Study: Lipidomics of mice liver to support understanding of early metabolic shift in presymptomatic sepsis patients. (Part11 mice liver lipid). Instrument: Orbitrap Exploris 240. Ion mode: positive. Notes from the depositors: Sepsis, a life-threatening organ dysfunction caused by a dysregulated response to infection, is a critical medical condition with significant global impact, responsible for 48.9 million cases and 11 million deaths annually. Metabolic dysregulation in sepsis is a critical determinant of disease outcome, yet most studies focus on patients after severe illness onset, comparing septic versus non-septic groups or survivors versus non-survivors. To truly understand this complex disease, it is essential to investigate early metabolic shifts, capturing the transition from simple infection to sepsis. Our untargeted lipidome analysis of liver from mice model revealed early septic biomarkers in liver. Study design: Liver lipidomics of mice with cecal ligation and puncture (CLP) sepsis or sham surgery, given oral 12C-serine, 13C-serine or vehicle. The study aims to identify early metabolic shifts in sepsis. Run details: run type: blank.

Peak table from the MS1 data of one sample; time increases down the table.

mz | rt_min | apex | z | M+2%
220.003 | 19.91 | 6.3e4 | - | -
320.960 | 19.91 | 4.7e4 | - | -
229.109 | 19.93 | 1.1e5 | - | -
793.915 | 19.93 | 7.6e4 | - | -
663.166 | 19.93 | 7.5e4 | - | -
760.547 | 19.94 | 1.0e5 | - | -
702.537 | 19.94 | 8.9e4 | - | -
585.443 | 19.94 | 8.3e4 | - | -
682.515 | 19.94 | 7.3e4 | - | -
380.337 | 19.94 | 7.1e4 | - | -
741.544 | 19.94 | 6.7e4 | - | -
1063.785 | 19.94 | 5.9e4 | - | -
890.649 | 19.94 | 5.5e4 | - | -
568.348 | 19.94 | 4.9e4 | - | -
369.888 | 19.94 | 4.8e4 | - | -
965.715 | 19.95 | 7.4e4 | - | -
833.607 | 19.95 | 6.4e4 | - | -
815.597 | 19.95 | 6.3e4 | - | -
1013.749 | 19.95 | 5.6e4 | - | -
920.669 | 19.95 | 5.6e4 | - | -
1024.620 | 19.95 | 5.4e4 | - | -
541.450 | 19.95 | 5.3e4 | - | -
492.405 | 19.96 | 6.9e4 | - | -
732.446 | 19.96 | 6.0e4 | - | -
761.222 | 19.96 | 4.7e4 | - | -
769.566 | 19.98 | 8.7e4 | - | -
775.066 | 19.98 | 6.4e4 | 2 | -
765.576 | 19.98 | 6.3e4 | - | -
584.358 | 19.98 | 5.5e4 | - | -
777.476 | 19.98 | 5.3e4 | - | -
672.527 | 19.98 | 5.2e4 | - | -
402.270 | 19.98 | 5.1e4 | - | -
205.086 | 19.98 | 5.1e4 | - | -
623.804 | 19.99 | 9.9e4 | - | -
754.552 | 19.99 | 6.3e4 | - | -
740.884 | 19.99 | 5.9e4 | - | -
848.626 | 19.99 | 5.8e4 | - | -
748.216 | 19.99 | 5.2e4 | - | -
558.857 | 19.99 | 4.9e4 | - | -
691.507 | 20.00 | 8.5e4 | - | -
478.844 | 20.00 | 8.1e4 | - | -
760.821 | 20.00 | 4.8e4 | - | -
672.491 | 20.01 | 8.0e4 | - | -
554.427 | 20.01 | 7.7e4 | - | -
453.344 | 20.01 | 6.8e4 | - | -
700.519 | 20.01 | 4.9e4 | - | -
389.973 | 20.01 | 4.8e4 | - | -
856.637 | 20.02 | 1.0e5 | - | -
876.639 | 20.02 | 8.8e4 | - | -
659.480 | 20.02 | 5.6e4 | - | -
557.348 | 20.02 | 5.2e4 | - | -
466.374 | 20.02 | 5.2e4 | - | -
464.431 | 20.02 | 4.7e4 | - | -
372.244 | 20.03 | 1.5e5 | - | -
725.533 | 20.03 | 9.1e4 | - | -
636.980 | 20.03 | 9.1e4 | - | -
587.868 | 20.03 | 5.0e4 | - | -
414.868 | 20.03 | 4.7e4 | - | -
767.563 | 20.04 | 9.1e4 | - | -
521.830 | 20.04 | 6.7e4 | - | -
762.820 | 20.04 | 5.9e4 | - | -
1100.814 | 20.04 | 4.7e4 | 2 | -
856.305 | 20.05 | 1.2e5 | - | -
821.605 | 20.05 | 7.9e4 | - | -
760.551 | 20.05 | 7.8e4 | - | -
991.734 | 20.05 | 7.1e4 | - | -
759.672 | 20.05 | 6.8e4 | - | -
354.895 | 20.05 | 6.3e4 | - | -
412.853 | 20.05 | 5.9e4 | - | -
953.581 | 20.05 | 4.8e4 | - | -
529.414 | 20.05 | 4.7e4 | - | -
834.616 | 20.06 | 7.1e4 | - | -
1130.835 | 20.06 | 6.1e4 | - | -
981.596 | 20.06 | 5.4e4 | - | -
658.477 | 20.06 | 5.2e4 | - | -
794.582 | 20.06 | 4.9e4 | - | -
840.625 | 20.07 | 9.3e4 | - | -
604.456 | 20.07 | 8.1e4 | - | -
776.473 | 20.07 | 7.1e4 | - | -
746.559 | 20.07 | 6.3e4 | - | -
849.629 | 20.07 | 5.7e4 | - | -
516.374 | 20.07 | 5.3e4 | - | -
614.409 | 20.07 | 5.3e4 | - | -
413.266 | 20.07 | 5.2e4 | - | -
285.154 | 20.07 | 5.2e4 | - | -
238.099 | 20.07 | 4.7e4 | - | -
762.561 | 20.09 | 9.5e4 | - | -
953.040 | 20.09 | 5.6e4 | - | -
476.905 | 20.09 | 5.1e4 | - | -
767.065 | 20.09 | 4.7e4 | - | -
453.398 | 20.09 | 4.5e4 | - | -
914.347 | 20.10 | 6.8e4 | - | -
549.860 | 20.10 | 5.8e4 | - | -
267.131 | 20.10 | 5.0e4 | - | -
848.629 | 20.11 | 8.8e4 | - | -
777.072 | 20.11 | 6.6e4 | - | -
808.593 | 20.11 | 6.2e4 | - | -
378.900 | 20.11 | 6.1e4 | - | -
298.347 | 20.11 | 5.4e4 | - | -
1021.700 | 20.11 | 4.7e4 | - | -
818.595 | 20.12 | 1.1e5 | - | -
714.527 | 20.12 | 9.1e4 | - | -
792.576 | 20.12 | 6.8e4 | - | -
673.414 | 20.12 | 5.1e4 | - | -
690.269 | 20.13 | 6.6e4 | - | -
631.392 | 20.13 | 5.9e4 | - | -
705.519 | 20.13 | 5.2e4 | - | -
865.634 | 20.14 | 6.8e4 | - | -
862.625 | 20.14 | 6.7e4 | - | -
513.322 | 20.14 | 6.7e4 | - | -
718.529 | 20.14 | 6.3e4 | - | -
585.109 | 20.14 | 6.1e4 | - | -
704.779 | 20.14 | 5.5e4 | - | -
584.358 | 20.14 | 4.7e4 | - | -
414.868 | 20.14 | 4.5e4 | - | -
769.896 | 20.15 | 6.8e4 | - | -
1048.803 | 20.15 | 6.6e4 | - | -
830.610 | 20.15 | 6.1e4 | - | -
514.875 | 20.15 | 5.4e4 | - | -
777.574 | 20.16 | 9.9e4 | - | -
770.563 | 20.16 | 7.1e4 | - | -
895.333 | 20.16 | 6.5e4 | - | -
816.097 | 20.16 | 5.3e4 | - | -
535.335 | 20.16 | 5.2e4 | - | -
522.204 | 20.16 | 5.1e4 | - | -
703.215 | 20.16 | 4.5e4 | - | -
836.623 | 20.17 | 8.0e4 | - | -
1072.294 | 20.17 | 7.3e4 | - | -
757.889 | 20.17 | 6.8e4 | - | -
492.405 | 20.17 | 6.4e4 | - | -
953.376 | 20.17 | 6.2e4 | - | -
779.581 | 20.17 | 6.2e4 | - | -
876.531 | 20.17 | 6.1e4 | - | -
983.714 | 20.17 | 5.3e4 | - | -
653.407 | 20.17 | 4.7e4 | - | -
1091.741 | 20.17 | 4.6e4 | - | -
480.841 | 20.17 | 4.6e4 | - | -
875.987 | 20.19 | 7.3e4 | - | -
801.587 | 20.19 | 6.8e4 | - | -
656.494 | 20.19 | 5.5e4 | - | -
208.891 | 20.19 | 4.9e4 | - | -
1013.750 | 20.20 | 7.4e4 | - | -
972.722 | 20.20 | 7.0e4 | - | -
1063.784 | 20.20 | 6.6e4 | - | -
285.154 | 20.20 | 6.4e4 | - | -
520.395 | 20.20 | 5.7e4 | - | -
477.302 | 20.20 | 5.6e4 | - | -
1100.813 | 20.20 | 4.7e4 | 2 | -
701.860 | 20.21 | 9.9e4 | - | -
553.408 | 20.21 | 9.1e4 | - | -
767.562 | 20.21 | 7.2e4 | - | -
844.617 | 20.21 | 7.1e4 | - | -
861.631 | 20.21 | 6.9e4 | - | -
558.857 | 20.21 | 4.7e4 | - | -
603.454 | 20.21 | 4.7e4 | - | -
541.450 | 20.21 | 4.6e4 | - | -
772.567 | 20.22 | 1.0e5 | - | -
617.466 | 20.22 | 9.8e4 | - | -
682.514 | 20.22 | 7.7e4 | - | -
788.578 | 20.22 | 6.4e4 | - | -
731.037 | 20.22 | 6.0e4 | - | -
298.347 | 20.22 | 5.0e4 | - | -
322.210 | 20.22 | 4.8e4 | - | -
568.348 | 20.22 | 4.6e4 | - | -
565.855 | 20.23 | 6.7e4 | - | -
760.821 | 20.23 | 5.8e4 | - | -
237.083 | 20.23 | 5.5e4 | - | -
719.854 | 20.23 | 5.0e4 | - | -
981.597 | 20.23 | 4.7e4 | - | -
406.120 | 20.24 | 1.0e5 | - | -
749.548 | 20.24 | 9.0e4 | - | -
609.381 | 20.24 | 8.4e4 | - | -
663.166 | 20.24 | 7.3e4 | - | -
837.622 | 20.24 | 6.4e4 | - | -
659.481 | 20.24 | 6.3e4 | - | -
614.409 | 20.24 | 5.6e4 | - | -
425.364 | 20.24 | 5.2e4 | - | -
297.204 | 20.24 | 5.0e4 | - | -
909.555 | 20.24 | 4.7e4 | - | -
497.424 | 20.25 | 5.8e4 | - | -
711.857 | 20.25 | 5.0e4 | - | -
847.618 | 20.26 | 9.6e4 | - | -
784.574 | 20.26 | 8.6e4 | - | -
991.735 | 20.26 | 7.5e4 | - | -
914.678 | 20.26 | 7.5e4 | - | -
342.191 | 20.26 | 5.4e4 | - | -
279.159 | 20.27 | 6.3e4 | - | -
905.659 | 20.27 | 6.1e4 | 1 | -
516.374 | 20.27 | 5.8e4 | - | -
779.579 | 20.28 | 6.1e4 | - | -
1010.746 | 20.28 | 6.1e4 | - | -
865.528 | 20.28 | 6.0e4 | - | -
658.478 | 20.28 | 4.8e4 | - | -
304.895 | 20.28 | 4.8e4 | - | -
782.582 | 20.30 | 9.4e4 | - | -
832.607 | 20.30 | 8.3e4 | - | -
956.706 | 20.30 | 7.7e4 | - | -
553.459 | 20.30 | 5.8e4 | - | -
427.846 | 20.30 | 5.4e4 | - | -
766.562 | 20.30 | 5.4e4 | - | -
